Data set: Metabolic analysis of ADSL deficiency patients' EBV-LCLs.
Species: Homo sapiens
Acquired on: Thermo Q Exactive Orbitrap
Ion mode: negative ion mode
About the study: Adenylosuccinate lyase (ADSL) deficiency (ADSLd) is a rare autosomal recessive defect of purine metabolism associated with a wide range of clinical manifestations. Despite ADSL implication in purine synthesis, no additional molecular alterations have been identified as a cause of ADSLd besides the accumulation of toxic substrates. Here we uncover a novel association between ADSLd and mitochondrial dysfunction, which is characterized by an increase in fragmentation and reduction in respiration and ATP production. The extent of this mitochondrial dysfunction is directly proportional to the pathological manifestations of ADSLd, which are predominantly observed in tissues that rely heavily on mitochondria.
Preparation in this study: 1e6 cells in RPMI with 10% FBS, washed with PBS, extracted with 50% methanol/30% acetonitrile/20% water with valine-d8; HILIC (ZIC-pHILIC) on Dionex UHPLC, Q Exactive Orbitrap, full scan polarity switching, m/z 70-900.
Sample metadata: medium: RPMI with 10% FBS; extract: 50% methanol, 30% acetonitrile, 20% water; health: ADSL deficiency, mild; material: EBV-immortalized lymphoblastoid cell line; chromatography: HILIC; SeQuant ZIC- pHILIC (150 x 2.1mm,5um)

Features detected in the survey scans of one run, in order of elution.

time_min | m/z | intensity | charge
7.57 | 246.981 | 6.8e4 | -
7.57 | 149.024 | 4.9e4 | -
7.59 | 101.024 | 5.3e5 | -
7.59 | 95.980 | 5.2e5 | -
7.59 | 115.040 | 5.1e5 | -
7.59 | 116.929 | 4.8e5 | -
7.59 | 223.798 | 1.5e5 | -
7.59 | 225.796 | 9.0e4 | -
7.59 | 97.004 | 6.4e4 | -
7.59 | 117.929 | 5.8e4 | -
7.61 | 211.001 | 3.0e5 | -
7.61 | 110.000 | 1.0e5 | -
7.61 | 132.929 | 5.6e4 | -
7.61 | 206.103 | 5.5e4 | -
7.63 | 157.037 | 4.8e5 | -
7.63 | 108.022 | 7.4e4 | -
7.63 | 260.129 | 7.3e4 | -
7.63 | 298.047 | 5.6e4 | -
7.65 | 239.060 | 1.5e5 | -
7.65 | 139.023 | 8.0e4 | -
7.65 | 94.977 | 6.1e4 | -
7.67 | 381.204 | 6.4e4 | -
7.67 | 126.056 | 6.3e4 | -
7.70 | 139.076 | 5.1e4 | -
7.72 | 85.030 | 4.0e5 | -
7.72 | 149.045 | 9.9e4 | -
7.72 | 169.123 | 7.2e4 | -
7.72 | 203.093 | 5.8e4 | -
7.72 | 183.139 | 5.0e4 | -
7.74 | 122.968 | 1.7e5 | -
7.74 | 219.164 | 1.3e5 | -
7.74 | 272.922 | 6.6e4 | -
7.76 | 76.970 | 3.5e5 | -
7.76 | 221.150 | 9.3e4 | -
7.76 | 94.977 | 6.5e4 | -
7.78 | 116.935 | 5.7e4 | -
7.78 | 208.098 | 5.5e4 | -
7.80 | 156.955 | 5.1e4 | -
7.82 | 125.900 | 4.6e5 | -
7.82 | 170.082 | 1.1e5 | -
7.82 | 114.936 | 1.1e5 | -
7.82 | 149.061 | 7.4e4 | -
7.87 | 73.030 | 5.0e5 | -
7.87 | 207.103 | 1.2e5 | -
7.87 | 277.087 | 6.4e4 | -
7.87 | 94.984 | 5.9e4 | -
7.89 | 85.030 | 4.2e5 | -
7.89 | 183.077 | 8.6e4 | -
7.89 | 118.005 | 6.0e4 | -
7.91 | 100.004 | 7.3e4 | -
7.91 | 202.072 | 6.7e4 | -
7.91 | 72.993 | 6.4e4 | -
7.91 | 219.209 | 5.7e4 | -
7.93 | 97.030 | 6.6e4 | -
7.93 | 112.052 | 5.9e4 | -
7.95 | 80.917 | 2.5e5 | -
7.97 | 85.030 | 4.0e5 | -
7.97 | 78.919 | 2.5e5 | -
7.97 | 204.031 | 4.8e4 | -
7.99 | 219.141 | 5.2e4 | -
8.01 | 76.970 | 3.4e5 | -
8.03 | 80.917 | 2.5e5 | -
8.06 | 259.059 | 6.3e4 | -
8.08 | 73.030 | 4.9e5 | -
8.08 | 130.931 | 1.2e5 | -
8.10 | 125.900 | 3.4e5 | -
8.10 | 249.171 | 9.0e4 | -
8.10 | 135.971 | 6.2e4 | -
8.10 | 237.092 | 5.9e4 | -
8.10 | 218.052 | 5.4e4 | -
8.10 | 253.087 | 5.1e4 | -
8.10 | 248.021 | 4.9e4 | -
8.10 | 244.171 | 4.8e4 | -
8.12 | 219.165 | 1.2e5 | -
8.12 | 346.118 | 7.1e4 | -
8.12 | 219.144 | 5.5e4 | -
8.14 | 73.030 | 5.2e5 | -
8.14 | 126.905 | 1.5e5 | -
8.16 | 217.049 | 7.0e5 | -
8.16 | 95.976 | 3.6e5 | -
8.16 | 219.167 | 1.1e5 | -
8.16 | 159.103 | 5.8e4 | -
8.20 | 76.970 | 3.5e5 | -
8.20 | 219.046 | 2.7e5 | -
8.20 | 99.057 | 2.0e5 | -
8.20 | 203.054 | 8.1e4 | -
8.20 | 141.056 | 7.9e4 | -
8.20 | 351.178 | 7.4e4 | -
8.22 | 129.092 | 6.9e5 | -
8.22 | 262.996 | 3.2e5 | -
8.22 | 80.917 | 3.0e5 | -
8.22 | 179.071 | 5.6e4 | -
8.25 | 153.092 | 8.7e4 | -
8.25 | 419.204 | 7.8e4 | -
8.25 | 219.190 | 5.4e4 | -
8.27 | 95.980 | 5.0e5 | -
8.27 | 116.929 | 4.4e5 | -
8.27 | 244.068 | 3.2e5 | -
8.27 | 260.998 | 3.2e5 | -
8.27 | 244.906 | 6.9e4 | -
8.27 | 337.907 | 5.4e4 | -
8.29 | 129.092 | 6.3e5 | -
8.29 | 125.900 | 4.2e5 | -
8.29 | 182.075 | 2.3e5 | -
8.31 | 179.056 | 3.2e5 | -
8.31 | 78.919 | 2.6e5 | -
8.33 | 173.093 | 3.1e5 | -
8.33 | 206.047 | 1.8e5 | -
8.33 | 195.906 | 1.1e5 | -
8.33 | 267.025 | 6.6e4 | -
8.33 | 283.079 | 5.3e4 | -
8.33 | 188.057 | 5.0e4 | -
8.37 | 784.152 | 9.1e4 | -
8.37 | 290.030 | 8.5e4 | -
8.39 | 214.833 | 2.0e5 | -
8.41 | 212.835 | 1.9e5 | -
8.41 | 254.882 | 1.5e5 | -
8.41 | 124.040 | 1.2e5 | -
8.41 | 216.831 | 9.2e4 | -
8.44 | 114.936 | 9.0e4 | -
8.44 | 253.145 | 7.2e4 | -
8.50 | 125.900 | 3.8e5 | -
8.50 | 90.971 | 2.8e5 | -
8.50 | 174.962 | 6.7e4 | -
8.52 | 139.976 | 6.5e4 | -
8.52 | 332.860 | 5.6e4 | -
8.54 | 85.030 | 4.2e5 | -
8.54 | 168.050 | 2.0e5 | -
8.54 | 233.924 | 8.9e4 | -
8.54 | 201.113 | 5.2e4 | -
8.54 | 219.209 | 5.2e4 | -
8.56 | 135.030 | 3.5e5 | -
8.56 | 272.019 | 5.3e4 | -
8.58 | 162.960 | 5.6e5 | -
8.58 | 294.904 | 2.2e5 | -
8.58 | 167.035 | 4.8e4 | -
8.61 | 178.815 | 3.6e5 | -
8.61 | 146.966 | 2.1e5 | -
8.61 | 334.897 | 2.0e5 | -
8.61 | 268.925 | 9.4e4 | -
8.61 | 219.190 | 5.1e4 | -
8.63 | 178.072 | 5.7e5 | -
8.63 | 228.932 | 4.9e5 | -
8.63 | 204.099 | 8.1e4 | -
8.63 | 280.983 | 5.8e4 | -
8.65 | 76.970 | 3.6e5 | -
8.65 | 125.900 | 2.5e5 | -
8.65 | 400.868 | 1.3e5 | -
8.65 | 93.019 | 7.8e4 | -
8.65 | 234.922 | 6.5e4 | -
8.65 | 109.030 | 6.3e4 | -
8.65 | 166.041 | 5.1e4 | -
8.67 | 176.817 | 2.7e5 | -
8.67 | 180.813 | 1.9e5 | -
8.67 | 222.765 | 1.0e5 | -
8.67 | 275.054 | 1.0e5 | -
8.67 | 224.763 | 7.8e4 | -
8.67 | 310.878 | 5.3e4 | -
8.69 | 167.058 | 2.3e5 | -
8.69 | 131.046 | 1.3e5 | -
8.69 | 194.940 | 6.4e4 | -
8.69 | 179.075 | 4.8e4 | -
8.71 | 144.975 | 4.8e5 | -
8.71 | 173.957 | 3.8e5 | -
8.71 | 174.955 | 2.8e5 | -
8.71 | 184.968 | 2.7e5 | -
8.71 | 140.978 | 1.1e5 | -
8.71 | 312.915 | 9.9e4 | -
8.71 | 221.067 | 6.9e4 | -
8.73 | 232.925 | 5.9e5 | -
8.73 | 154.947 | 5.3e5 | -
8.73 | 85.030 | 3.9e5 | -
8.73 | 140.919 | 1.7e5 | -
8.73 | 114.936 | 7.9e4 | -
8.75 | 95.980 | 5.2e5 | -
8.75 | 312.012 | 1.4e5 | -
8.75 | 302.073 | 1.4e5 | -
8.75 | 206.950 | 1.4e5 | -
8.75 | 377.983 | 8.8e4 | -
8.75 | 371.066 | 6.1e4 | -
8.77 | 166.957 | 1.7e5 | -
8.77 | 156.943 | 1.2e5 | -
8.77 | 310.902 | 8.5e4 | -
8.77 | 220.767 | 5.5e4 | -
8.77 | 163.077 | 5.1e4 | -
8.77 | 328.880 | 4.9e4 | -
8.80 | 188.939 | 2.2e5 | -
8.82 | 80.917 | 3.1e5 | -
8.82 | 272.884 | 1.0e5 | -
8.82 | 260.980 | 8.6e4 | -
8.82 | 239.077 | 7.7e4 | -
8.82 | 222.915 | 7.1e4 | -
8.82 | 319.004 | 6.8e4 | -
8.82 | 262.908 | 6.0e4 | -
8.82 | 321.002 | 5.9e4 | -
8.84 | 250.037 | 1.2e5 | -
8.84 | 313.931 | 1.2e5 | -
8.84 | 114.902 | 9.9e4 | -
8.84 | 214.071 | 6.4e4 | -
8.84 | 204.913 | 6.4e4 | -
